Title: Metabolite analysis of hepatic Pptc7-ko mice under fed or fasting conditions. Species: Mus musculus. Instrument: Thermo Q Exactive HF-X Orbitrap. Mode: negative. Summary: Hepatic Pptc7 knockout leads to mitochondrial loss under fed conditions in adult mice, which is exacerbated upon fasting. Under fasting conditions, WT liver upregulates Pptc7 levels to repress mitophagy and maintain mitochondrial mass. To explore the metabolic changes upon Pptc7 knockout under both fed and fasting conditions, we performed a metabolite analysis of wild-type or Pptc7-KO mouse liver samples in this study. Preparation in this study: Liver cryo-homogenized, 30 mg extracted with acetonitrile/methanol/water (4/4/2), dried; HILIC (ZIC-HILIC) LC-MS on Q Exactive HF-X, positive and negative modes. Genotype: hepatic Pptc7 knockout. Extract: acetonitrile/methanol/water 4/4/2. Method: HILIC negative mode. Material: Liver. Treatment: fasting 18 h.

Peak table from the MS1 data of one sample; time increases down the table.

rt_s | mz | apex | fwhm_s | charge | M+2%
651 | 114.0187 | 7.3e5 | 7 | - | -
651 | 603.0033 | 6.3e5 | 4 | - | -
651 | 330.0138 | 6.2e5 | 4 | - | -
651 | 145.6127 | 5.9e5 | 3 | - | -
651 | 122.0237 | 5.8e5 | 7 | - | -
651 | 234.0614 | 5.3e6 | 4 | 1 | -
651 | 188.0557 | 4.6e6 | 17 | - | -
651 | 170.0117 | 3.2e6 | 4 | - | -
651 | 643.0249 | 2.2e6 | 4 | 1 | -
651 | 147.0419 | 1.9e6 | 4 | - | -
651 | 245.9707 | 1.2e6 | 6 | - | -
651 | 162.0400 | 1.0e6 | 6 | - | -
651 | 247.9897 | 9.5e5 | 4 | - | -
651 | 221.0661 | 7.9e5 | 5 | - | -
651 | 422.0869 | 7.3e5 | 5 | - | -
651 | 247.0931 | 6.3e5 | 5 | - | -
651 | 593.0425 | 6.0e5 | 3 | - | -
651 | 146.4785 | 5.9e5 | 5 | - | -
652 | 462.0313 | 1.4e6 | 4 | - | -
652 | 320.0107 | 9.9e5 | 6 | - | -
652 | 397.9881 | 7.5e5 | 6 | - | -
652 | 168.0269 | 3.4e6 | 6 | - | -
652 | 315.0807 | 2.1e6 | 4 | - | -
652 | 228.0484 | 1.5e6 | 6 | - | -
652 | 129.0184 | 1.4e6 | 9 | - | -
652 | 136.9637 | 1.2e6 | 3 | - | -
652 | 115.0390 | 1.0e6 | 6 | - | -
652 | 485.1012 | 7.6e5 | 5 | 1 | -
652 | 279.0718 | 5.9e5 | 4 | - | -
653 | 177.0396 | 4.8e6 | 4 | 1 | -
653 | 268.0494 | 4.8e6 | 4 | 1 | 5
653 | 183.9699 | 1.0e6 | 6 | - | -
653 | 254.9908 | 3.3e6 | 4 | - | -
653 | 79.9563 | 2.3e6 | 2 | - | -
653 | 613.1399 | 1.8e6 | 4 | 1 | -
654 | 394.1259 | 1.1e6 | 5 | - | -
654 | 809.1554 | 1.1e6 | 3 | - | -
654 | 270.0651 | 1.0e6 | 4 | - | -
654 | 406.0922 | 9.7e5 | 3 | - | -
654 | 624.5655 | 9.1e5 | 3 | - | -
